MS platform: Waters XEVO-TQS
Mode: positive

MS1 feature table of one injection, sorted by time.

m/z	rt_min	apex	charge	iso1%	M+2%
401.836	4.22	5.9e6	-	-	-
401.516	4.22	5.7e6	-	-	-
280.610	4.22	4.9e6	-	-	-
407.789	4.22	4.8e6	-	-	-
281.250	4.22	3.9e6	-	-	-
280.866	4.27	6.7e6	-	-	-
336.743	4.27	6.5e6	-	-	-
337.191	4.27	5.8e6	-	-	-
422.318	4.27	5.6e6	-	-	-
446.000	4.27	5.5e6	-	-	-
167.193	4.27	4.9e6	-	-	-
280.546	4.27	4.8e6	-	-	-
445.936	4.27	4.8e6	-	-	-
421.550	4.27	4.2e6	-	-	-
274.594	4.27	3.9e6	-	-	-
336.551	4.27	3.5e6	-	-	-
336.807	4.32	7.9e6	-	-	-
144.536	4.32	6.0e6	-	-	-
275.170	4.32	5.7e6	-	-	-
121.750	4.32	5.6e6	-	-	-
402.156	4.32	5.1e6	-	-	-
147.096	4.32	3.9e6	-	-	-
350.824	4.32	3.5e6	-	-	-
264.609	4.38	6.7e6	-	-	-
281.187	4.38	5.2e6	-	-	-
287.843	4.43	8.6e6	-	-	-
136.407	4.43	6.7e6	-	-	-
119.766	4.43	6.6e6	-	-	-
265.249	4.43	6.4e6	-	-	-
446.128	4.43	5.2e6	-	-	-
146.904	4.43	5.2e6	-	-	-
349.736	4.43	4.8e6	-	-	-
349.992	4.43	4.7e6	-	-	-
350.952	4.43	4.7e6	-	-	-
226.206	4.43	4.4e6	-	-	-
225.758	4.43	4.3e6	-	-	-
402.924	4.43	4.3e6	-	-	-
225.822	4.43	4.0e6	-	-	-
265.057	4.48	8.2e6	-	-	-
145.048	4.48	7.6e6	-	-	-
261.025	4.48	5.9e6	-	-	-
146.840	4.48	4.8e6	-	-	-
402.604	4.48	4.8e6	-	-	-
315.813	4.48	4.8e6	-	-	-
227.742	4.48	4.6e6	-	-	-
408.173	4.48	4.6e6	-	-	-
344.040	4.48	4.1e6	-	-	-
403.116	4.48	4.0e6	-	-	-
345.832	4.54	8.4e6	-	-	-
288.931	4.54	8.0e6	-	-	-
247.072	4.54	7.7e6	-	-	-
401.900	4.54	7.7e6	-	-	-
401.772	4.54	7.4e6	-	-	-
330.919	4.54	7.1e6	-	-	-
345.640	4.54	7.1e6	-	-	-
401.644	4.54	6.9e6	-	-	-
287.587	4.54	6.8e6	-	-	-
402.028	4.54	6.8e6	-	-	-
286.883	4.54	6.5e6	-	-	-
122.262	4.54	6.1e6	-	-	-
331.047	4.54	6.0e6	-	-	-
275.106	4.54	5.8e6	-	-	-
408.045	4.54	5.5e6	-	-	-
330.790	4.54	5.4e6	-	-	-
422.254	4.54	5.3e6	-	-	-
349.928	4.54	5.2e6	-	-	-
144.472	4.54	5.2e6	-	-	-
350.056	4.54	5.1e6	-	-	-
395.308	4.54	5.0e6	-	-	-
275.234	4.54	4.9e6	-	-	-
146.648	4.54	4.8e6	-	-	-
336.615	4.54	4.5e6	-	-	-
262.817	4.54	4.2e6	-	-	-
191.195	4.54	4.1e6	-	-	-
144.920	4.59	8.7e6	-	-	-
144.984	4.59	8.7e6	-	-	-
246.752	4.59	8.6e6	-	-	-
345.704	4.59	8.5e6	-	-	-
344.552	4.59	8.3e6	-	-	-
346.024	4.59	8.1e6	-	-	-
247.264	4.59	7.5e6	-	-	-
145.112	4.59	7.4e6	-	-	-
345.896	4.59	7.4e6	-	-	-
246.624	4.59	7.4e6	-	-	-
364.009	4.59	7.2e6	-	-	-
345.512	4.59	7.1e6	-	-	-
223.838	4.59	6.7e6	-	-	-
246.560	4.59	6.6e6	-	-	-
226.142	4.59	6.1e6	-	-	-
363.817	4.59	6.0e6	-	-	-
345.576	4.59	6.0e6	-	-	-
119.894	4.59	5.9e6	-	-	-
302.756	4.59	5.1e6	-	-	-
277.922	4.59	4.5e6	-	-	-
386.987	4.59	3.9e6	-	-	-
264.865	4.68	8.3e6	-	-	-
144.664	4.68	7.9e6	-	-	-
264.673	4.68	7.3e6	-	-	-
264.545	4.68	6.0e6	-	-	-
265.313	4.68	5.0e6	-	-	-
278.050	4.68	4.9e6	-	-	-
316.069	4.68	4.8e6	-	-	-
274.530	4.68	3.9e6	-	-	-
289.187	4.73	7.5e6	-	-	-
287.075	4.73	7.2e6	-	-	-
315.173	4.73	6.3e6	-	-	-
286.627	4.73	6.0e6	-	-	-
286.563	4.73	5.4e6	-	-	-
303.588	4.73	5.1e6	-	-	-
315.685	4.73	5.0e6	-	-	-
315.749	4.73	4.7e6	-	-	-
147.032	4.73	4.5e6	-	-	-
277.730	4.73	3.9e6	-	-	-
288.995	4.78	8.6e6	-	-	-
329.958	4.78	7.5e6	-	-	-
314.917	4.78	6.8e6	-	-	-
330.022	4.78	6.7e6	-	-	-
301.860	4.78	6.1e6	-	-	-
230.558	4.78	6.0e6	-	-	-
343.911	4.78	5.8e6	-	-	-
314.661	4.78	5.7e6	-	-	-
301.604	4.78	5.5e6	-	-	-
350.888	4.78	5.4e6	-	-	-
302.180	4.78	5.3e6	-	-	-
146.712	4.78	4.9e6	-	-	-
303.204	4.78	4.8e6	-	-	-
314.533	4.78	4.7e6	-	-	-
329.638	4.78	4.5e6	-	-	-
147.096	4.78	4.2e6	-	-	-
316.133	4.78	4.1e6	-	-	-
288.803	4.84	8.3e6	-	-	-
288.739	4.84	8.3e6	-	-	-
274.978	4.84	7.8e6	-	-	-
287.011	4.84	7.2e6	-	-	-
286.755	4.84	6.9e6	-	-	-
315.109	4.84	6.8e6	-	-	-
287.203	4.84	6.7e6	-	-	-
359.529	4.84	6.5e6	-	-	-
330.662	4.84	5.7e6	-	-	-
314.725	4.84	5.6e6	-	-	-
301.796	4.84	5.3e6	-	-	-
148.632	4.84	5.3e6	-	-	-
302.948	4.84	5.2e6	-	-	-
315.237	4.84	5.1e6	-	-	-
278.626	4.84	5.1e6	-	-	-
263.137	4.84	5.0e6	-	-	-
227.806	4.84	4.7e6	-	-	-
315.877	4.84	4.4e6	-	-	-
223.966	4.89	8.3e6	-	-	-
287.779	4.89	8.2e6	-	-	-
224.094	4.89	8.0e6	-	-	-
287.651	4.89	7.9e6	-	-	-
287.715	4.89	7.6e6	-	-	-
457.137	4.89	7.5e6	-	-	-
288.163	4.89	7.3e6	-	-	-
288.227	4.89	7.2e6	-	-	-
274.850	4.89	7.2e6	-	-	-
288.611	4.89	7.0e6	-	-	-
359.593	4.89	6.8e6	-	-	-
288.675	4.89	6.7e6	-	-	-
274.786	4.89	6.7e6	-	-	-
286.947	4.89	6.7e6	-	-	-
223.774	4.89	6.5e6	-	-	-
330.982	4.89	6.4e6	-	-	-
314.789	4.89	6.3e6	-	-	-
336.999	4.89	6.2e6	-	-	-
329.894	4.89	6.1e6	-	-	-
166.745	4.89	6.1e6	-	-	-
286.819	4.89	6.0e6	-	-	-
274.594	4.89	5.8e6	-	-	-
336.679	4.89	5.8e6	-	-	-
336.935	4.89	5.7e6	-	-	-
303.140	4.89	5.6e6	-	-	-
330.150	4.89	5.4e6	-	-	-
456.753	4.89	5.4e6	-	-	-
314.853	4.89	5.4e6	-	-	-
346.280	4.89	5.2e6	-	-	-
337.255	4.89	5.2e6	-	-	-
344.168	4.89	5.2e6	-	-	-
303.012	4.89	5.2e6	-	-	-
287.523	4.89	5.1e6	-	-	-
190.683	4.89	4.8e6	-	-	-
386.411	4.89	4.3e6	-	-	-
457.265	4.89	3.5e6	-	-	-
289.123	4.94	8.0e6	-	-	-
374.442	4.94	6.8e6	-	-	-
401.900	4.94	6.7e6	-	-	-
166.617	4.94	6.0e6	-	-	-
166.681	4.94	6.0e6	-	-	-
302.756	4.94	6.0e6	-	-	-
287.267	4.94	5.9e6	-	-	-
456.881	4.94	5.6e6	-	-	-
457.201	4.94	5.4e6	-	-	-
262.881	4.94	5.2e6	-	-	-
386.731	4.94	5.0e6	-	-	-
167.193	4.94	4.7e6	-	-	-
407.789	4.94	4.5e6	-	-	-
277.858	4.94	4.4e6	-	-	-
401.964	5.01	7.6e6	-	-	-
274.658	5.01	6.5e6	-	-	-
359.401	5.01	5.8e6	-	-	-
224.222	5.01	5.2e6	-	-	-
288.483	5.01	5.1e6	-	-	-
225.886	5.01	5.1e6	-	-	-
228.190	5.01	4.8e6	-	-	-
290.915	5.01	4.4e6	-	-	-
421.998	5.07	8.5e6	-	-	-
430.382	5.07	7.5e6	-	-	-
226.078	5.07	6.8e6	-	-	-
224.030	5.07	6.8e6	-	-	-
224.158	5.07	5.8e6	-	-	-
386.347	5.07	5.8e6	-	-	-
350.824	5.07	4.5e6	-	-	-
430.831	5.07	3.9e6	-	-	-
119.830	5.12	6.7e6	-	-	-
456.817	5.12	5.9e6	-	-	-
228.062	5.12	5.7e6	-	-	-
330.086	5.12	4.9e6	-	-	-
372.778	5.12	4.1e6	-	-	-
457.009	5.17	7.0e6	-	-	-
145.176	5.17	5.9e6	-	-	-
287.139	5.17	5.9e6	-	-	-
301.732	5.17	5.2e6	-	-	-
329.830	5.17	5.2e6	-	-	-
402.668	5.17	5.0e6	-	-	-
315.941	5.17	5.0e6	-	-	-
431.983	5.17	4.7e6	-	-	-
262.753	5.17	4.5e6	-	-	-
277.090	5.17	4.3e6	-	-	-
146.840	5.17	4.3e6	-	-	-
144.600	5.22	7.7e6	-	-	-
359.465	5.22	7.0e6	-	-	-
288.547	5.22	6.8e6	-	-	-
402.156	5.22	6.8e6	-	-	-
148.568	5.22	6.8e6	-	-	-
385.451	5.22	6.5e6	-	-	-
120.086	5.22	6.3e6	-	-	-
119.958	5.22	6.2e6	-	-	-
401.644	5.22	6.1e6	-	-	-
402.860	5.22	6.1e6	-	-	-
302.116	5.22	5.9e6	-	-	-
315.045	5.22	5.8e6	-	-	-
330.534	5.22	5.1e6	-	-	-
227.870	5.22	4.8e6	-	-	-
330.854	5.22	4.7e6	-	-	-
316.005	5.22	4.7e6	-	-	-
407.917	5.22	4.4e6	-	-	-
375.146	5.28	8.5e6	-	-	-
148.696	5.28	7.5e6	-	-	-
120.022	5.28	6.5e6	-	-	-
119.702	5.28	6.2e6	-	-	-
303.076	5.28	5.7e6	-	-	-
329.766	5.28	4.8e6	-	-	-
344.040	5.28	4.4e6	-	-	-
290.787	5.28	4.0e6	-	-	-
386.283	5.33	8.8e6	-	-	-
314.981	5.33	8.0e6	-	-	-
375.274	5.33	7.3e6	-	-	-
301.988	5.33	6.8e6	-	-	-
331.110	5.33	6.8e6	-	-	-
302.052	5.33	5.9e6	-	-	-
120.150	5.33	5.7e6	-	-	-
394.668	5.33	5.6e6	-	-	-
280.610	5.33	5.4e6	-	-	-
386.859	5.33	5.1e6	-	-	-
386.539	5.33	5.1e6	-	-	-
387.051	5.33	5.1e6	-	-	-
288.291	5.33	5.0e6	-	-	-
314.597	5.33	5.0e6	-	-	-
402.988	5.33	4.9e6	-	-	-
301.668	5.33	4.7e6	-	-	-
315.685	5.33	4.4e6	-	-	-
386.667	5.33	3.8e6	-	-	-
278.178	5.33	3.8e6	-	-	-
401.580	5.38	8.3e6	-	-	-
395.180	5.38	7.5e6	-	-	-
401.836	5.38	7.3e6	-	-	-
226.014	5.38	6.4e6	-	-	-
281.122	5.38	6.3e6	-	-	-
301.924	5.38	6.2e6	-	-	-
395.244	5.38	6.0e6	-	-	-
401.516	5.38	5.6e6	-	-	-
457.073	5.38	5.3e6	-	-	-
225.950	5.38	5.2e6	-	-	-
386.987	5.38	4.9e6	-	-	-
227.934	5.38	4.9e6	-	-	-
402.732	5.38	4.7e6	-	-	-
456.689	5.38	4.6e6	-	-	-
402.924	5.38	4.5e6	-	-	-
401.452	5.38	4.2e6	-	-	-
407.725	5.38	4.1e6	-	-	-
281.250	5.38	3.9e6	-	-	-
277.922	5.38	3.9e6	-	-	-
223.902	5.43	6.6e6	-	-	-
501.044	5.43	5.6e6	-	-	-
395.308	5.43	5.2e6	-	-	-
286.691	5.49	6.6e6	-	-	-
302.884	5.49	6.3e6	-	-	-
223.710	5.49	6.2e6	-	-	-
445.744	5.49	5.9e6	-	-	-
289.251	5.49	5.7e6	-	-	-
302.692	5.49	5.2e6	-	-	-
407.981	5.49	4.8e6	-	-	-
394.604	5.49	4.5e6	-	-	-
457.201	5.49	4.4e6	-	-	-
260.961	5.49	4.4e6	-	-	-
527.926	5.49	4.3e6	-	-	-
408.173	5.49	4.1e6	-	-	-
446.064	5.54	6.3e6	-	-	-
226.206	5.54	5.5e6	-	-	-
227.806	5.54	5.0e6	-	-	-
351.016	5.54	4.9e6	-	-	-
350.760	5.54	4.5e6	-	-	-
500.852	5.54	4.5e6	-	-	-
445.488	5.54	4.3e6	-	-	-
456.945	5.59	6.5e6	-	-	-
401.708	5.59	6.4e6	-	-	-
446.000	5.59	6.0e6	-	-	-
263.009	5.59	4.7e6	-	-	-
261.025	5.59	4.4e6	-	-	-
351.144	5.59	4.2e6	-	-	-
527.990	5.59	3.9e6	-	-	-
431.919	5.59	3.8e6	-	-	-
394.732	5.65	6.0e6	-	-	-
422.254	5.65	5.8e6	-	-	-
445.616	5.65	5.1e6	-	-	-
265.249	5.65	4.7e6	-	-	-
500.724	5.65	4.7e6	-	-	-
261.089	5.65	4.6e6	-	-	-
408.109	5.65	4.5e6	-	-	-
260.897	5.65	4.5e6	-	-	-
432.111	5.65	4.5e6	-	-	-
330.790	5.65	4.4e6	-	-	-
329.638	5.65	4.2e6	-	-	-
262.625	5.65	4.1e6	-	-	-
527.862	5.65	3.9e6	-	-	-
430.894	5.65	3.7e6	-	-	-
263.073	5.65	3.5e6	-	-	-
445.552	5.70	6.1e6	-	-	-
429.486	5.70	6.0e6	-	-	-
421.614	5.70	5.9e6	-	-	-
402.796	5.70	5.5e6	-	-	-
402.604	5.70	4.9e6	-	-	-
278.818	5.70	4.9e6	-	-	-
386.923	5.70	4.8e6	-	-	-
260.769	5.70	4.7e6	-	-	-
456.625	5.70	4.4e6	-	-	-
501.236	5.70	4.3e6	-	-	-
278.050	5.70	4.2e6	-	-	-
431.855	5.70	3.9e6	-	-	-
445.936	5.75	5.8e6	-	-	-
302.820	5.75	5.6e6	-	-	-
329.702	5.75	5.5e6	-	-	-
336.615	5.75	4.2e6	-	-	-
528.118	5.75	4.0e6	-	-	-
315.941	5.75	3.5e6	-	-	-
290.723	5.75	3.1e6	-	-	-
402.092	5.80	8.1e6	-	-	-
501.108	5.80	5.9e6	-	-	-
120.150	5.80	5.9e6	-	-	-
227.998	5.80	5.2e6	-	-	-
278.882	5.80	5.1e6	-	-	-
500.788	5.80	5.1e6	-	-	-
403.180	5.80	4.4e6	-	-	-
349.928	5.80	4.1e6	-	-	-
330.214	5.80	4.0e6	-	-	-
260.641	5.80	3.8e6	-	-	-
431.086	5.80	3.7e6	-	-	-
303.588	5.80	3.3e6	-	-	-
401.772	5.86	6.7e6	-	-	-
445.872	5.86	6.0e6	-	-	-
402.732	5.86	5.9e6	-	-	-
403.116	5.86	5.6e6	-	-	-
330.727	5.86	5.5e6	-	-	-
349.736	5.86	5.5e6	-	-	-
403.052	5.86	5.5e6	-	-	-
429.422	5.86	5.4e6	-	-	-
345.576	5.86	4.8e6	-	-	-
430.574	5.86	4.6e6	-	-	-
446.320	5.86	4.1e6	-	-	-
331.174	5.86	3.9e6	-	-	-
430.766	5.86	3.9e6	-	-	-
227.742	5.86	3.7e6	-	-	-
395.372	5.86	3.7e6	-	-	-
386.603	5.86	3.7e6	-	-	-
348.008	5.86	3.5e6	-	-	-
473.138	5.86	3.5e6	-	-	-
277.858	5.86	3.2e6	-	-	-
430.318	5.91	7.1e6	-	-	-
445.808	5.91	6.3e6	-	-	-
375.338	5.91	5.6e6	-	-	-
445.680	5.91	5.2e6	-	-	-
446.128	5.91	5.2e6	-	-	-
302.564	5.91	3.6e6	-	-	-
402.220	5.96	5.4e6	-	-	-
226.078	5.96	4.4e6	-	-	-
345.512	5.96	3.9e6	-	-	-
225.694	5.96	3.5e6	-	-	-
500.916	6.01	5.2e6	-	-	-
407.853	6.01	4.8e6	-	-	-
